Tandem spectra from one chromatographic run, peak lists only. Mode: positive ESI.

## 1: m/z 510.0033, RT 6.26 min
s (over 30%): m/z 184.075
m (10 to 30%): m/z 185.074, 507.228
w (up to 10%): m/z 122.039, 125.000, 135.005, 141.063, 148.051, 185.100, 186.088, 190.022, 216.126, 225.012, 249.132, 250.987, 287.033, 302.986, 325.034, 330.978, 337.275, 342.030, 350.233, 352.920, 355.022, 361.014, 361.233, 361.898, 406.950, 408.169, 422.972, 449.280, 450.161, 473.973, 474.103, 492.319, 508.442

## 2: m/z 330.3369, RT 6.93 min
s (over 30%): m/z 330.340
m (10 to 30%): m/z 61.011, 88.095, 106.045, 124.088, 192.962, 211.071, 248.132, 286.312, 293.181, 312.324
w (up to 10%): m/z 83.042, 106.087, 119.128, 167.161, 178.002, 186.921, 195.072, 207.145, 253.142, 266.843, 286.087, 313.325, 314.132, 314.322

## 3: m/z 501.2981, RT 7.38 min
s (over 30%): m/z 443.252, 461.264
m (10 to 30%): m/z 120.966, 341.307, 462.268
w (up to 10%): m/z 93.070, 110.106, 129.129, 146.002, 183.114, 195.002, 205.201, 207.136, 213.073, 213.202, 238.047, 265.258, 278.287, 288.121, 301.152, 326.954, 339.157, 364.846, 373.962, 379.057, 441.273, 444.252, 450.199, 453.808, 477.230, 478.210, 481.356, 487.264, 498.363, 499.378, 499.416

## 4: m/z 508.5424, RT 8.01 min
s (over 30%): m/z 508.545
m (10 to 30%): m/z 97.068, 129.102, 162.954, 170.965, 184.077, 186.082, 189.810, 198.090, 203.110, 210.128, 222.188, 232.065, 252.143, 256.273, 282.273, 284.291, 292.235, 338.334, 369.334, 381.305, 384.249, 386.329, 415.742, 438.383, 447.297, 469.142
w (up to 10%): m/z 209.192, 257.273, 300.948, 339.351, 340.363, 346.322, 370.341, 374.415, 443.806

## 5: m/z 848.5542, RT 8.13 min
s (over 30%): m/z 184.074
m (10 to 30%): m/z 185.077, 366.140, 662.621, 807.991
w (up to 10%): m/z 115.944, 120.970, 121.068, 124.998, 146.984, 151.109, 184.100, 204.092, 205.095, 216.038, 260.116, 264.187, 302.982, 341.314, 500.237, 504.353, 537.455, 554.313, 577.532, 589.519, 600.490, 660.382, 661.600, 663.476, 663.627, 782.560, 793.463, 845.550, 846.544, 846.712, 848.561

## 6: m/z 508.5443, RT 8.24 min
s (over 30%): m/z 508.546
m (10 to 30%): m/z 86.104, 103.041, 107.986, 133.067, 173.022, 184.030, 184.079, 201.067, 211.117, 212.057, 240.236, 256.266, 257.266, 270.087, 270.313, 319.236, 354.876, 365.367, 369.338, 370.335, 403.193, 416.196, 451.341, 451.375
w (up to 10%): m/z 165.080, 293.096, 313.353, 324.267, 338.345, 340.282, 340.352, 347.307, 379.363, 453.332, 496.058

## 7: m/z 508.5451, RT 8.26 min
s (over 30%): m/z 508.545
m (10 to 30%): m/z 95.087, 109.103, 135.118, 140.070, 150.072, 201.073, 248.806, 255.237, 256.267, 257.265, 258.276, 284.303, 333.674, 369.338, 423.344, 444.762, 450.363, 451.332, 475.467, 489.399
w (up to 10%): m/z 85.120, 125.009, 136.009, 142.025, 149.093, 164.932, 190.060, 287.198, 287.272, 313.308, 337.238, 340.073, 340.363, 370.333, 373.312

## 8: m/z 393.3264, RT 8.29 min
s (over 30%): m/z 184.074, 393.328
m (10 to 30%): m/z 89.062, 121.112, 149.022, 154.078, 166.875, 184.095, 195.094, 249.154, 254.158, 264.272, 284.287
w (up to 10%): m/z 125.002, 127.145, 134.066, 150.031, 154.883, 158.056, 174.839, 183.971, 185.075, 196.987, 205.198, 206.124, 229.227, 232.016, 236.244, 243.094, 245.213, 262.178, 332.023, 341.324, 341.357, 374.342, 391.275

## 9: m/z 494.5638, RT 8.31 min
s (over 30%): m/z 251.046, 307.110, 363.172, 494.564
m (10 to 30%): m/z 95.083, 107.069, 135.879, 147.118, 182.056, 184.073, 192.135, 208.081, 218.106, 243.119, 245.045, 252.052, 286.080, 297.996, 304.184, 311.256, 365.191, 381.266, 413.318, 419.237, 433.399, 440.880, 442.219, 490.935, 492.368
w (up to 10%): m/z 227.257, 276.846, 325.152, 326.329, 352.214, 364.185, 381.359

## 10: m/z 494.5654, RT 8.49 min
s (over 30%): m/z 494.566
m (10 to 30%): m/z 79.055, 109.100, 110.031, 140.075, 168.040, 233.095, 240.270, 247.891, 251.043, 270.273, 282.290, 322.348, 323.391, 340.344, 342.026, 363.173
w (up to 10%): m/z 107.085, 133.087, 197.137, 200.084, 243.259, 247.212, 256.260, 307.100, 317.193, 319.879, 337.274, 346.241, 367.341, 394.348, 410.260, 430.330, 452.407, 480.325, 492.482

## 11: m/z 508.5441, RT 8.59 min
s (over 30%): m/z 508.546
m (10 to 30%): m/z 284.291
w (up to 10%): m/z 83.084, 89.060, 102.087, 136.118, 139.086, 149.073, 173.045, 176.063, 184.073, 185.898, 216.182, 233.150, 239.996, 242.153, 254.288, 255.256, 256.262, 257.267, 276.952, 278.097, 283.166, 284.318, 312.334, 318.881, 333.866, 344.125, 352.300, 355.306, 369.183, 393.457, 434.376, 452.320, 505.389, 506.301

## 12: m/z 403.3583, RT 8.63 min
s (over 30%): m/z 85.065, 91.058, 105.028, 118.082, 129.105, 138.136, 145.100, 146.981, 148.034, 148.072, 149.133, 159.120, 184.073, 187.139, 193.194, 195.091, 207.213, 213.170, 214.172, 215.055, 251.169, 256.175, 264.268, 265.274, 271.062, 275.191, 285.274, 285.334, 287.211, 315.129, 325.295, 326.171, 360.190, 367.337, 385.340, 403.356

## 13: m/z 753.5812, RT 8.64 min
s (over 30%): m/z 146.982, 184.074, 570.524, 574.483, 753.581
m (10 to 30%): m/z 95.086, 118.084, 129.100, 138.057, 141.166, 144.070, 146.100, 168.066, 182.026, 186.085, 195.136, 198.062, 203.184, 204.083, 264.268, 313.279, 361.279, 378.078, 381.316, 401.307, 473.224, 478.227, 500.326, 549.317, 549.355, 551.501, 551.607, 572.398, 694.511, 695.512
w (up to 10%): m/z 384.775

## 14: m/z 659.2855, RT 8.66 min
s (over 30%): m/z 583.249, 659.287
m (10 to 30%): m/z 86.095, 138.054, 154.085, 157.078, 163.150, 184.078, 204.143, 255.234, 264.265, 264.737, 281.016, 301.051, 304.025, 308.300, 363.101, 393.114, 393.295, 436.326, 439.291, 471.056, 475.471, 499.672, 504.961, 505.229, 526.183, 527.177, 532.242, 553.280, 557.506, 557.557, 582.235, 583.831, 637.334, 640.328

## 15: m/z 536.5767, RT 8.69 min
s (over 30%): m/z 397.369, 536.578
m (10 to 30%): m/z 95.097, 111.116, 116.111, 124.126, 132.099, 151.011, 167.081, 179.070, 181.019, 209.072, 252.924, 256.274, 265.057, 266.288, 280.270, 282.277, 283.266, 284.296, 301.221, 305.327, 311.277, 312.299, 326.354, 341.405, 342.357, 353.200, 359.346, 382.362, 397.049, 398.370, 441.431, 466.086, 467.525, 522.369

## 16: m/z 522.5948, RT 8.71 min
s (over 30%): m/z 522.597
m (10 to 30%): m/z 140.066, 141.058, 155.004, 176.121, 184.074, 245.135, 267.155, 318.998, 375.300, 466.378, 514.245, 520.598
w (up to 10%): m/z 87.053, 148.070, 159.994, 178.180, 183.214, 225.119, 227.041, 235.158, 265.274, 270.318, 271.314, 291.190, 326.088, 351.338, 352.356, 379.289, 396.328, 412.328, 420.225, 437.481, 439.316, 506.534, 518.432

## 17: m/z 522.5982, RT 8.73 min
s (over 30%): m/z 522.595
m (10 to 30%): m/z 98.983, 128.070, 151.014
w (up to 10%): m/z 88.037, 89.064, 98.064, 134.018, 155.086, 184.070, 191.064, 210.102, 245.091, 270.313, 282.273, 293.218, 295.148, 325.962, 340.293, 341.276, 345.771, 369.340, 377.263, 383.334, 405.290, 421.330, 423.323, 440.792, 463.298, 475.306, 488.129, 505.327, 507.152, 520.570, 520.600, 521.054

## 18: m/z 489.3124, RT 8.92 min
s (over 30%): m/z 489.312
w (up to 10%): m/z 95.085, 120.964, 136.086, 137.105, 140.066, 148.031, 166.011, 176.095, 183.028, 184.070, 185.083, 201.047, 210.082, 241.195, 296.136, 307.274, 332.313, 335.262, 342.673, 348.267, 369.337, 419.239, 424.363, 426.237, 428.270, 452.315, 487.361, 487.422, 487.514

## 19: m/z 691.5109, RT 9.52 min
s (over 30%): m/z 691.513
m (10 to 30%): m/z 184.074, 264.267, 353.223, 551.495, 689.494
w (up to 10%): m/z 101.057, 138.053, 138.071, 144.070, 155.007, 185.079, 209.083, 229.152, 259.168, 260.270, 281.149, 282.290, 285.123, 290.079, 292.311, 325.274, 341.303, 382.164, 387.107, 409.253, 432.179, 451.331, 453.335, 465.263, 487.401, 551.286, 575.480, 612.465, 639.534, 688.474

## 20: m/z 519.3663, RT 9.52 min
s (over 30%): m/z 87.029, 99.114, 135.081, 137.040, 150.102, 166.094, 235.100, 264.279, 327.306, 339.289, 379.286, 464.183, 519.364
m (10 to 30%): m/z 96.092, 129.064, 130.048, 191.086, 216.047, 231.127, 259.248, 267.282, 270.310, 271.075, 309.103, 336.272, 380.149, 405.191, 421.898, 433.143, 477.198, 478.367, 505.149, 516.525, 517.307, 517.347, 517.510

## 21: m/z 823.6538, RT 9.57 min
s (over 30%): m/z 184.075, 423.323, 424.328
m (10 to 30%): m/z 305.981, 423.374, 441.337, 639.505
w (up to 10%): m/z 86.095, 117.090, 124.993, 126.053, 163.081, 165.090, 165.113, 184.115, 185.081, 257.200, 303.991, 305.246, 423.426, 425.327, 507.381, 622.566, 634.597, 642.586, 707.517, 723.494, 725.663, 743.556, 756.544, 763.485, 765.498, 766.573, 768.589, 821.608, 822.033

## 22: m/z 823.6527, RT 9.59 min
s (over 30%): m/z 184.073, 423.323, 424.328, 763.494
m (10 to 30%): m/z 185.078, 259.216, 305.981, 424.413, 425.324, 441.337, 446.142, 478.367, 639.492, 640.497, 641.512, 756.542, 764.492, 764.591, 765.536, 766.509, 767.563, 782.567, 820.630
w (up to 10%): m/z 109.063, 151.085, 283.260, 303.980, 341.295, 426.787, 427.119, 464.350, 641.620, 762.467, 763.592, 766.566, 768.453

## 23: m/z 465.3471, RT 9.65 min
s (over 30%): m/z 377.295, 405.291, 406.294, 423.300
m (10 to 30%): m/z 105.079, 125.058, 130.089, 151.082, 152.996, 162.105, 167.019, 190.024, 209.106, 285.274, 292.293, 326.312, 378.298, 379.300, 391.315, 408.912, 413.370, 438.400
w (up to 10%): m/z 110.104, 153.021, 200.025, 212.164, 221.108, 226.251, 243.079, 282.317, 285.025, 323.355, 329.247, 385.298, 394.352, 403.176

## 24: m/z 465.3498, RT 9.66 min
s (over 30%): m/z 377.296, 378.298, 405.288
m (10 to 30%): m/z 84.081, 98.064, 99.080, 101.117, 123.116, 124.092, 131.050, 135.113, 153.023, 177.006, 182.195, 184.073, 203.019, 214.251, 221.220, 225.919, 242.296, 279.186, 317.675, 326.307, 329.049, 337.030, 343.189, 354.355, 369.355, 385.458, 395.320, 402.207, 403.376, 406.294, 424.291, 452.839, 463.343

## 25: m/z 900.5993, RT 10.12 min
s (over 30%): m/z 900.599
m (10 to 30%): m/z 101.067, 131.086, 137.131, 146.986, 147.985, 153.088, 183.101, 184.079, 191.125, 238.139, 258.730, 268.009, 281.983, 283.022, 339.289, 354.707, 439.287, 485.353, 557.577, 577.394, 577.523, 585.369, 610.390, 654.603, 728.574, 737.542, 762.149, 763.507, 784.604, 790.534, 795.398, 897.575, 897.644, 897.709, 897.772

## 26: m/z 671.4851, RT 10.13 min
s (over 30%): m/z 671.488
m (10 to 30%): m/z 138.106, 146.986, 167.042, 173.121, 174.148, 178.119, 210.203, 227.122, 230.119, 241.143, 248.765, 264.277, 282.280, 291.197, 319.227, 324.324, 328.195, 333.209, 335.214, 337.242, 339.281, 387.193, 391.244, 412.934, 416.208, 448.779, 467.370, 483.371, 537.579, 550.264, 605.552, 669.473, 669.606, 669.697, 669.882

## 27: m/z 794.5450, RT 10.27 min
s (over 30%): m/z 184.075
m (10 to 30%): m/z 121.106, 146.987, 159.133, 185.075, 192.022, 227.131, 340.294, 353.290, 354.146, 542.495, 605.547, 606.559, 607.541, 607.573, 612.470, 615.504, 655.572, 666.498, 725.401, 737.467, 790.572, 791.553
w (up to 10%): m/z 86.099, 186.077, 224.163, 240.098, 261.224, 491.381, 508.545, 533.422, 606.968, 611.470, 727.566, 738.488, 792.458

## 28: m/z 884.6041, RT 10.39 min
s (over 30%): m/z 884.603
m (10 to 30%): m/z 305.979
w (up to 10%): m/z 94.045, 133.083, 151.921, 162.136, 181.118, 184.077, 207.992, 222.843, 249.270, 255.062, 256.267, 264.847, 269.751, 283.025, 341.820, 347.111, 402.263, 444.284, 545.244, 589.471, 606.540, 607.589, 697.601, 699.440, 714.505, 751.522, 780.971, 819.584, 839.203, 864.715, 868.302, 882.492, 882.603, 882.683

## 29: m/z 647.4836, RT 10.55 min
s (over 30%): m/z 264.269, 335.217, 645.472, 647.482
m (10 to 30%): m/z 121.103, 133.087, 175.151, 243.063, 262.251, 265.269, 313.273, 333.206, 337.278, 368.301, 391.244, 392.243, 526.428, 632.649, 645.619
w (up to 10%): m/z 96.082, 101.073, 184.074, 217.091, 251.090, 277.213, 290.281, 312.207, 314.283, 339.292, 346.766, 426.162, 443.341, 509.432, 510.550, 605.385, 630.601

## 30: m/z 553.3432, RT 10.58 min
s (over 30%): m/z 497.279, 498.279, 550.634, 551.628
m (10 to 30%): m/z 109.100, 168.108, 182.088, 216.103, 235.060, 256.910, 268.310, 268.968, 269.147, 270.313, 278.277, 288.303, 296.252, 313.072, 321.335, 363.169, 365.176, 386.172, 405.147, 415.331, 441.216, 464.517, 473.856, 506.557, 508.540, 520.430, 521.592, 533.554, 535.305, 550.786, 551.341, 551.388

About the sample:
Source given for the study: Homo sapiens
MS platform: maXis
Preparation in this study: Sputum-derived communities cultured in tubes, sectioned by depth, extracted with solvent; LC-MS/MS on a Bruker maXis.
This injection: material: sputum culture section
Title: 3D WinCF Tubes
